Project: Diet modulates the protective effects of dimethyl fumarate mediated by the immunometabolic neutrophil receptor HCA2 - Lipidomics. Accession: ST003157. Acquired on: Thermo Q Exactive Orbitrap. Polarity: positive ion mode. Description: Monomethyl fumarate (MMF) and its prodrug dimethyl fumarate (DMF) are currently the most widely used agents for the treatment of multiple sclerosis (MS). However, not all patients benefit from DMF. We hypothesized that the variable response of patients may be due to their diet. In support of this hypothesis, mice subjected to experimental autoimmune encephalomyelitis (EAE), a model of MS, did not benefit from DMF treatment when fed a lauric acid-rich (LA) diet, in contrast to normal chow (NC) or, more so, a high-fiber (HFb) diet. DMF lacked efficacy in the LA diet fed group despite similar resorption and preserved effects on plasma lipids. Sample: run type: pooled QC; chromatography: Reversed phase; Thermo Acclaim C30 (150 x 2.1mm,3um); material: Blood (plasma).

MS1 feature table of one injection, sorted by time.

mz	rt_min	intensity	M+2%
983.8016	20.95	3.9e6	-
589.5182	20.95	3.0e6	-
537.4873	20.95	1.3e6	-
780.7445	20.95	8.2e5	-
919.7722	20.99	2.7e6	-
940.8301	21.03	3.0e6	-
1004.8619	21.03	3.0e6	-
702.6179	21.03	2.1e6	-
603.4831	21.03	1.6e6	-
1065.9335	21.03	9.7e5	-
633.6362	21.03	3.8e5	-
897.7302	21.08	4.2e6	-
885.7933	21.08	3.0e6	-
923.7426	21.08	2.7e6	-
975.7596	21.08	2.1e6	-
550.4904	21.08	1.5e6	-
1812.6020	21.08	1.3e6	-
602.5221	21.12	4.1e6	-
1085.7195	21.12	2.5e6	-
523.4711	21.12	1.9e6	-
1818.5660	21.12	1.9e6	-
663.4536	21.12	1.0e6	-
1111.7324	21.12	9.0e5	-
367.3353	21.12	8.0e5	-
728.6341	21.17	4.2e6	-
606.5541	21.17	4.1e6	-
576.5062	21.17	3.1e6	-
1079.9453	21.17	1.7e6	-
959.8034	21.22	3.8e6	-
1550.3840	21.22	2.8e6	-
2016.7259	21.22	1.1e6	-
2715.3368	21.26	4.3e6	-
273.2571	21.26	3.4e6	-
921.7886	21.26	1.8e6	-
591.5357	21.26	1.8e6	-
870.7602	21.26	1.4e6	-
617.5487	21.26	1.4e6	-
565.5177	21.26	1.1e6	-
732.6432	21.26	1.1e6	-
843.7410	21.26	9.1e5	-
808.7741	21.31	2.5e6	-
922.7873	21.31	1.8e6	-
1437.1461	21.31	1.6e6	-
2045.7543	21.31	1.5e6	-
1006.8783	21.31	1.2e6	-
942.8481	21.35	3.9e6	-
537.5239	21.35	3.3e6	-
1351.2038	21.35	3.2e6	-
834.7914	21.35	2.9e6	-
860.8063	21.35	2.0e6	-
969.8670	21.35	8.3e5	-
1558.3635	21.40	2.8e6	-
706.6406	21.40	2.6e6	-
961.8185	21.40	2.6e6	-
1353.2146	21.45	4.3e6	-
982.8785	21.45	4.2e6	-
678.6188	21.45	2.2e6	-
987.8334	21.45	7.1e5	-
689.6995	21.45	6.2e5	-
661.6679	21.45	4.9e5	-
372.3706	21.45	4.1e5	-
577.5734	21.45	3.2e5	-
1987.7827	21.49	1.0e6	-
261.2570	21.49	7.1e5	-
912.8378	21.49	4.4e5	-
257.2258	21.53	3.4e6	-
2592.3118	21.53	3.2e6	61
259.2415	21.53	3.2e6	-
273.2571	21.53	3.0e6	-
1211.1443	21.53	3.0e6	-
313.2882	21.53	2.7e6	-
2617.3282	21.53	2.4e6	-
614.5861	21.53	1.7e6	-
299.2730	21.53	1.5e6	-
370.3295	21.53	1.5e6	-
285.2570	21.53	1.5e6	-
2565.2914	21.53	1.5e6	-
1242.1150	21.53	1.3e6	59
2015.8109	21.53	1.3e6	-
301.2880	21.53	1.0e6	-
687.5466	21.53	9.2e5	-
256.3002	21.53	4.5e5	-
1081.9571	21.53	4.2e5	-
944.8624	21.58	4.0e6	-
1043.9521	21.58	3.9e6	36
866.8161	21.58	3.1e6	-
563.5391	21.58	2.5e6	-
1865.6756	21.58	2.2e6	-
923.8027	21.58	1.0e6	-
677.6133	21.58	6.1e5	-
521.5110	21.58	3.8e5	-
810.7903	21.63	4.4e6	-
836.8056	21.63	4.2e6	-
1372.1890	21.63	4.1e6	53
591.5706	21.63	3.3e6	-
589.5552	21.63	3.0e6	-
970.8798	21.63	2.4e6	-
841.7612	21.63	2.1e6	-
1982.7504	21.63	2.1e6	-
2021.7726	21.63	2.1e6	-
